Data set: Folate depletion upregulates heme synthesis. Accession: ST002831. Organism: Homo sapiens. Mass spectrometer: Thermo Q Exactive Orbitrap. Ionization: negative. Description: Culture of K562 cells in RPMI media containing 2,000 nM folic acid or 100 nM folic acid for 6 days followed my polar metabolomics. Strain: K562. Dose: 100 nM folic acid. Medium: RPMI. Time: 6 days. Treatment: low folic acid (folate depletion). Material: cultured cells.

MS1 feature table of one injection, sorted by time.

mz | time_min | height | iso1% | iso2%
391.099 | 7.26 | 7.5e4 | - | -
237.015 | 7.27 | 4.5e5 | 13 | -
261.025 | 7.27 | 3.6e5 | 9 | -
261.061 | 7.27 | 8.1e4 | - | -
172.025 | 7.29 | 4.7e5 | - | -
215.067 | 7.29 | 4.1e5 | 9 | -
352.088 | 7.29 | 3.3e5 | - | -
172.958 | 7.29 | 2.7e5 | - | -
165.040 | 7.29 | 2.2e5 | - | -
307.067 | 7.29 | 1.8e5 | - | -
120.070 | 7.29 | 1.8e5 | - | -
274.057 | 7.29 | 1.8e5 | - | -
251.019 | 7.29 | 1.4e5 | - | -
241.035 | 7.29 | 1.4e5 | - | -
216.051 | 7.29 | 1.3e5 | - | -
302.051 | 7.29 | 1.2e5 | - | -
188.020 | 7.29 | 1.1e5 | - | -
154.947 | 7.29 | 1.0e5 | - | -
316.067 | 7.29 | 1.0e5 | - | -
370.042 | 7.29 | 1.0e5 | - | -
230.030 | 7.29 | 9.7e4 | - | -
201.052 | 7.29 | 9.5e4 | - | -
232.924 | 7.29 | 9.4e4 | - | -
375.094 | 7.29 | 8.9e4 | - | -
276.036 | 7.29 | 8.1e4 | - | -
225.040 | 7.29 | 7.7e4 | - | -
103.999 | 7.29 | 7.5e4 | - | -
372.094 | 7.29 | 7.4e4 | - | -
305.015 | 7.31 | 1.7e5 | - | -
388.089 | 7.31 | 1.7e5 | 18 | -
227.020 | 7.31 | 1.2e5 | - | -
326.052 | 7.31 | 1.0e5 | - | -
111.020 | 7.33 | 4.7e5 | - | -
323.062 | 7.33 | 4.6e5 | - | -
293.051 | 7.33 | 4.4e5 | 13 | -
169.025 | 7.33 | 3.1e5 | - | -
100.985 | 7.33 | 2.6e5 | - | -
346.041 | 7.33 | 2.6e5 | - | -
249.042 | 7.33 | 2.5e5 | 13 | -
176.020 | 7.33 | 2.1e5 | - | -
125.035 | 7.33 | 2.0e5 | - | -
246.062 | 7.33 | 2.0e5 | - | -
333.046 | 7.33 | 1.7e5 | - | -
185.057 | 7.33 | 1.6e5 | - | -
268.046 | 7.33 | 1.3e5 | - | -
248.058 | 7.33 | 9.7e4 | - | -
341.051 | 7.33 | 9.7e4 | - | -
344.062 | 7.33 | 9.2e4 | - | -
337.037 | 7.35 | 1.4e5 | - | -
457.110 | 7.35 | 1.0e5 | - | -
217.035 | 7.36 | 6.6e5 | - | -
189.021 | 7.36 | 4.2e5 | - | -
304.981 | 7.36 | 2.7e5 | 10 | -
260.041 | 7.36 | 2.3e5 | - | -
207.997 | 7.36 | 1.9e5 | - | -
265.073 | 7.36 | 1.3e5 | - | -
359.090 | 7.36 | 1.3e5 | 28 | -
286.970 | 7.36 | 1.3e5 | - | -
249.025 | 7.36 | 1.1e5 | - | -
158.009 | 7.36 | 9.2e4 | - | -
193.014 | 7.40 | 1.2e5 | - | -
183.041 | 7.44 | 2.2e5 | - | -
307.080 | 7.44 | 2.2e5 | - | -
95.980 | 7.44 | 2.0e5 | - | -
202.048 | 7.44 | 1.5e5 | - | -
151.061 | 7.44 | 1.4e5 | - | -
229.046 | 7.44 | 9.0e4 | - | -
222.039 | 7.44 | 9.0e4 | - | -
104.991 | 7.47 | 7.0e5 | - | -
105.047 | 7.47 | 5.9e5 | - | -
219.042 | 7.47 | 4.7e5 | - | -
219.023 | 7.47 | 4.7e5 | - | -
105.014 | 7.47 | 4.0e5 | - | -
105.012 | 7.47 | 3.1e5 | - | -
105.010 | 7.47 | 3.0e5 | - | -
275.041 | 7.47 | 2.6e5 | - | -
219.017 | 7.47 | 2.1e5 | - | -
119.035 | 7.47 | 1.9e5 | - | -
237.545 | 7.47 | 1.3e5 | - | -
308.074 | 7.47 | 1.3e5 | - | -
328.059 | 7.47 | 1.0e5 | - | -
154.014 | 7.47 | 9.4e4 | - | -
283.046 | 7.47 | 8.8e4 | - | -
168.082 | 7.47 | 8.5e4 | - | -
272.088 | 7.47 | 8.3e4 | - | -
367.015 | 7.47 | 7.8e4 | - | -
337.077 | 7.47 | 7.2e4 | - | -
330.979 | 7.51 | 7.8e5 | - | -
72.993 | 7.51 | 6.2e5 | - | -
190.094 | 7.51 | 5.5e5 | - | -
145.012 | 7.51 | 2.3e5 | - | -
146.975 | 7.51 | 2.1e5 | - | -
186.087 | 7.51 | 1.8e5 | - | -
476.098 | 7.51 | 1.7e5 | 27 | -
211.046 | 7.51 | 1.5e5 | - | -
233.154 | 7.51 | 1.2e5 | - | -
101.005 | 7.51 | 1.1e5 | - | -
204.087 | 7.51 | 1.1e5 | - | -
248.993 | 7.51 | 1.1e5 | - | -
129.092 | 7.51 | 1.0e5 | - | -
420.144 | 7.51 | 9.9e4 | - | -
249.061 | 7.51 | 9.1e4 | - | -
300.035 | 7.51 | 7.6e4 | - | -
254.001 | 7.53 | 2.2e5 | - | -
104.989 | 7.54 | 5.0e5 | - | -
196.025 | 7.54 | 2.8e5 | - | -
131.015 | 7.54 | 2.8e5 | - | -
219.046 | 7.54 | 2.1e5 | - | -
103.004 | 7.54 | 2.1e5 | - | -
219.118 | 7.54 | 1.5e5 | - | -
422.124 | 7.54 | 1.0e5 | 45 | -
240.021 | 7.54 | 9.2e4 | - | -
198.004 | 7.54 | 8.3e4 | - | -
318.046 | 7.56 | 4.6e5 | - | -
105.031 | 7.58 | 3.4e5 | - | -
313.020 | 7.58 | 2.8e5 | - | -
351.075 | 7.58 | 2.7e5 | 26 | -
328.078 | 7.58 | 2.0e5 | - | -
258.062 | 7.58 | 1.8e5 | - | -
112.051 | 7.58 | 1.5e5 | - | -
164.986 | 7.58 | 1.2e5 | - | -
262.061 | 7.58 | 8.1e4 | - | -
263.058 | 7.62 | 3.6e5 | 10 | -
297.009 | 7.62 | 2.5e5 | - | -
305.032 | 7.62 | 2.1e5 | 12 | -
96.977 | 7.62 | 1.0e5 | - | -
171.103 | 7.62 | 8.1e4 | - | -
332.976 | 7.62 | 7.6e4 | - | -
173.057 | 7.62 | 7.5e4 | - | -
229.035 | 7.65 | 4.4e5 | 12 | -
304.981 | 7.65 | 2.1e5 | - | -
91.022 | 7.65 | 1.9e5 | - | -
187.072 | 7.65 | 9.8e4 | - | -
271.057 | 7.65 | 8.9e4 | - | -
294.083 | 7.67 | 1.0e5 | - | -
208.993 | 7.69 | 6.5e5 | - | -
207.996 | 7.69 | 1.7e5 | - | -
346.046 | 7.69 | 1.2e5 | - | -
218.067 | 7.69 | 1.1e5 | - | -
388.052 | 7.69 | 9.9e4 | 23 | -
391.069 | 7.69 | 7.4e4 | - | -
142.998 | 7.69 | 7.2e4 | - | -
347.043 | 7.71 | 4.5e5 | 19 | -
85.029 | 7.72 | 2.9e5 | - | -
127.040 | 7.72 | 2.9e5 | - | -
173.009 | 7.72 | 2.3e5 | - | -
286.970 | 7.72 | 2.3e5 | - | -
305.051 | 7.72 | 1.8e5 | 14 | -
337.004 | 7.72 | 1.7e5 | - | -
215.020 | 7.72 | 1.5e5 | - | -
338.049 | 7.72 | 1.5e5 | - | -
467.068 | 7.72 | 1.2e5 | - | -
145.050 | 7.72 | 1.0e5 | - | -
141.019 | 7.72 | 1.0e5 | - | -
306.046 | 7.72 | 1.0e5 | - | -
130.087 | 7.72 | 9.9e4 | - | -
98.025 | 7.72 | 9.0e4 | - | -
327.083 | 7.72 | 7.8e4 | - | -
115.040 | 7.72 | 7.5e4 | - | -
301.068 | 7.72 | 7.5e4 | - | -
347.055 | 7.74 | 2.1e5 | - | -
376.052 | 7.74 | 1.5e5 | - | -
128.035 | 7.76 | 4.6e5 | - | -
316.067 | 7.76 | 3.9e5 | - | -
198.041 | 7.76 | 3.2e5 | - | -
304.048 | 7.76 | 3.1e5 | - | -
102.056 | 7.76 | 2.0e5 | - | -
157.530 | 7.76 | 1.6e5 | - | -
388.089 | 7.76 | 1.6e5 | - | -
247.046 | 7.76 | 1.5e5 | - | -
303.036 | 7.76 | 1.2e5 | - | -
189.040 | 7.76 | 1.2e5 | - | -
405.031 | 7.76 | 1.2e5 | 6 | -
113.024 | 7.76 | 1.1e5 | - | -
101.024 | 7.76 | 8.6e4 | - | -
272.088 | 7.76 | 8.1e4 | - | -
325.068 | 7.76 | 7.7e4 | - | -
245.030 | 7.78 | 5.7e5 | - | -
337.037 | 7.78 | 8.7e4 | - | -
175.025 | 7.80 | 4.4e5 | - | -
403.556 | 7.80 | 4.1e5 | 26 | -
170.009 | 7.80 | 3.6e5 | - | -
344.026 | 7.80 | 2.4e5 | 16 | -
254.697 | 7.80 | 1.7e5 | 39 | -
272.041 | 7.80 | 1.7e5 | - | -
307.067 | 7.80 | 1.3e5 | - | -
115.003 | 7.80 | 1.2e5 | - | -
384.057 | 7.80 | 1.0e5 | 24 | -
228.051 | 7.80 | 9.8e4 | - | -
427.099 | 7.80 | 9.5e4 | - | -
375.057 | 7.80 | 9.1e4 | - | -
154.051 | 7.80 | 9.0e4 | - | -
234.062 | 7.80 | 8.1e4 | - | -
189.052 | 7.80 | 8.0e4 | - | -
270.025 | 7.80 | 8.0e4 | - | -
344.062 | 7.80 | 7.9e4 | - | -
242.067 | 7.80 | 7.9e4 | - | -
355.031 | 7.82 | 5.9e5 | 17 | -
297.073 | 7.82 | 2.8e5 | 17 | -
257.030 | 7.82 | 2.1e5 | - | -
